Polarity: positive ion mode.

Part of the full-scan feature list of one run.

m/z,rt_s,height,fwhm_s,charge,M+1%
117.939,5,2.0e1,3,-,-
158.002,6,2.2e1,4,-,-
186.955,6,2.8e1,5,-,-
139.970,9,1.7e1,4,-,-
158.004,11,2.1e1,3,-,-
118.947,13,1.3e1,8,-,-
258.883,13,2.1e1,8,-,-
128.959,15,4.8e1,7,-,-
117.942,15,3.4e1,3,-,-
186.957,15,3.8e1,8,-,-
118.951,16,1.6e1,6,-,-
158.008,17,2.1e1,8,-,-
130.972,19,5.7e1,18,-,-
142.963,19,1.9e1,6,-,-
128.955,20,4.7e1,4,-,-
143.962,20,2.8e1,17,-,-
186.956,22,3.1e1,7,-,-
158.004,22,1.8e1,5,-,-
156.964,22,1.3e1,5,-,-
139.972,23,2.3e1,4,-,-
145.937,23,3.5e1,11,-,-
139.968,25,1.4e1,3,-,-
112.967,26,1.5e1,5,-,-
135.950,27,2.0e1,4,-,-
142.959,28,1.5e1,4,-,-
145.931,30,2.3e1,5,-,-
118.947,30,2.2e1,5,-,-
107.956,30,1.9e1,10,-,-
128.956,30,4.7e1,9,-,-
117.940,31,2.7e1,21,-,-
139.973,32,1.3e1,5,-,-
182.970,33,2.2e1,4,-,-
135.946,33,1.9e1,4,-,-
158.007,34,2.1e1,13,-,-
118.946,35,1.8e1,7,-,-
113.969,37,6.4e1,33,-,-
258.880,37,1.7e1,6,-,-
158.003,37,1.3e1,5,-,-
143.963,38,2.7e1,7,-,-
159.967,38,1.4e1,5,-,-
130.971,39,5.1e1,7,-,-
186.959,39,2.5e1,4,-,-
146.168,41,4.2e1,4,-,-
612.846,42,7.5e1,3,-,-
756.790,42,4.6e1,3,-,-
900.721,42,4.1e1,3,-,-
105.010,42,3.7e1,5,-,-
327.883,42,3.6e1,4,-,-
871.749,42,3.4e1,3,-,-
110.685,42,3.0e1,3,-,-
525.868,43,7.3e1,3,-,-
557.816,43,6.3e1,2,-,-
411.908,43,6.0e1,4,-,-
452.880,43,5.9e1,4,-,-
611.846,43,5.1e1,2,-,-
785.765,43,4.8e1,4,-,-
301.889,43,4.6e1,3,-,-
582.860,43,4.6e1,4,-,-
133.004,43,4.3e1,4,-,-
453.874,43,4.1e1,3,-,-
728.782,43,3.7e1,3,-,-
152.043,43,3.5e1,2,-,-
941.730,43,3.0e1,2,-,-
898.729,43,2.9e1,3,-,-
680.780,43,2.7e1,3,-,-
269.945,43,8.1e1,4,-,-
256.934,43,7.0e1,3,-,-
416.847,43,6.4e1,3,-,-
100.031,43,6.3e1,5,-,-
556.823,43,6.2e1,4,-,-
755.792,43,5.8e1,3,-,-
481.824,43,5.6e1,4,-,-
615.817,43,5.3e1,4,-,-
445.806,43,4.7e1,4,-,-
330.840,43,4.7e1,4,-,-
757.781,43,4.2e1,3,-,-
110.322,43,3.8e1,3,-,-
472.816,43,3.7e1,3,-,-
222.905,43,3.1e1,4,-,-
842.758,43,3.0e1,3,-,-
726.814,43,3.0e1,3,-,-
153.039,43,2.7e1,5,-,-
367.860,43,2.7e1,3,-,-
398.814,43,2.3e1,4,-,-
678.782,43,2.0e1,3,-,-
654.796,43,1.8e1,4,-,-
141.966,44,7.7e1,4,-,-
784.767,44,3.9e1,3,-,-
272.937,44,3.3e1,4,-,-
450.882,44,5.3e1,3,-,-
528.837,44,4.7e1,4,-,-
123.046,44,4.6e1,5,-,-
117.950,44,3.2e1,3,-,-
210.883,48,4.5e1,2,-,-
296.056,50,7.3e1,2,-,-
166.919,50,6.0e1,2,-,-
484.682,50,6.8e1,2,-,-
133.063,51,7.9e1,4,-,-
120.071,51,5.0e1,8,-,-
149.067,51,6.3e1,3,-,-
176.895,51,2.6e1,2,-,-
285.003,51,2.6e1,4,-,-
262.095,52,2.4e1,4,-,-
494.811,52,2.3e1,3,-,-
520.898,52,2.0e1,2,-,-
177.065,52,4.3e1,5,-,-
277.025,52,3.5e1,3,-,-
118.092,52,2.1e1,2,-,-
197.006,53,7.2e1,2,-,-
305.125,54,2.8e1,6,-,-
163.061,55,6.4e1,3,-,-
885.180,55,5.0e1,2,-,-
136.066,56,6.5e1,2,-,-
204.085,56,3.7e1,3,-,-
696.675,56,3.6e1,2,-,-
322.071,56,7.9e1,3,-,-
576.060,56,6.2e1,3,-,-
462.169,56,6.1e1,2,-,-
645.118,56,5.1e1,3,-,-
337.077,57,5.7e1,3,-,-
805.120,57,4.4e1,2,-,-
715.094,57,2.9e1,3,-,-
185.009,57,5.9e1,3,-,-
264.015,57,5.8e1,4,-,-
499.086,58,4.3e1,5,-,-
157.015,58,2.4e1,3,-,-
362.983,58,2.1e1,5,-,-
861.055,58,2.6e1,4,-,-
463.038,58,2.3e1,4,-,-
169.014,59,5.5e1,3,-,-
585.067,59,4.3e1,3,-,-
244.987,59,8.1e1,4,-,-
227.015,59,4.6e1,3,-,-
624.036,59,3.2e1,4,-,-
864.979,59,2.3e1,2,-,-
105.115,60,2.4e1,5,-,-
675.938,60,1.7e1,3,-,-
486.011,60,1.6e1,5,-,-
210.940,61,3.0e1,3,-,-
174.895,62,2.7e1,9,-,-
432.992,62,2.0e1,5,-,-
454.981,62,1.9e1,5,-,-
106.055,62,1.4e1,4,-,-
776.044,62,2.7e1,3,-,-
362.977,62,1.3e1,5,-,-
723.142,63,2.4e1,2,-,-
396.020,64,3.9e1,9,-,-
494.986,64,3.1e1,6,-,-
265.013,64,2.3e1,5,-,-
141.967,64,1.3e1,5,-,-
496.996,66,1.3e1,5,-,-
138.062,67,2.3e1,4,-,-
277.964,68,5.1e1,3,-,-
264.021,68,1.6e1,4,-,-
383.059,68,7.7e1,9,-,-
189.041,68,1.6e1,5,-,-
184.072,68,1.6e1,6,-,-
157.014,70,2.5e1,12,-,-
145.052,70,1.2e1,5,-,-
242.988,70,3.8e1,5,-,-
141.963,72,3.5e1,13,-,-
396.015,72,3.5e1,8,-,-
230.984,72,3.0e1,5,-,-
123.049,72,2.4e1,7,-,-
165.053,72,2.4e1,9,-,-
127.047,72,1.6e1,6,-,-
134.050,73,1.5e1,8,-,-
276.111,73,7.9e1,5,-,-
544.060,73,2.2e1,6,-,-
115.043,74,1.4e1,16,-,-
494.998,74,2.4e1,4,-,-
113.973,74,1.9e1,6,-,-
259.956,76,1.7e1,6,-,-
383.065,76,4.2e1,4,-,-
391.960,76,1.3e1,2,-,-
130.972,77,2.0e1,3,-,-
158.959,77,1.5e1,4,-,-
393.971,77,1.8e1,3,-,-
494.990,77,1.3e1,5,-,-
148.064,78,4.3e1,10,-,-
514.102,78,3.7e1,3,-,-
127.044,78,1.6e1,4,-,-
143.963,78,1.4e1,2,-,-
152.059,78,6.0e1,3,-,-
460.178,79,5.8e1,5,-,-
101.029,79,2.0e1,4,-,-
119.089,79,1.8e1,4,-,-
136.065,80,5.5e1,4,-,-
308.088,80,4.0e1,5,-,-
230.992,81,3.6e1,10,-,-
287.960,81,2.3e1,4,-,-
157.015,81,3.3e1,6,-,-
113.970,81,1.9e1,8,-,-
230.987,82,3.5e1,4,-,-
141.962,82,3.4e1,14,-,-
261.038,82,1.9e1,5,-,-
247.040,82,2.1e1,5,-,-
345.942,83,1.5e1,4,-,-
111.013,83,1.6e1,10,-,-
158.965,84,2.3e1,7,-,-
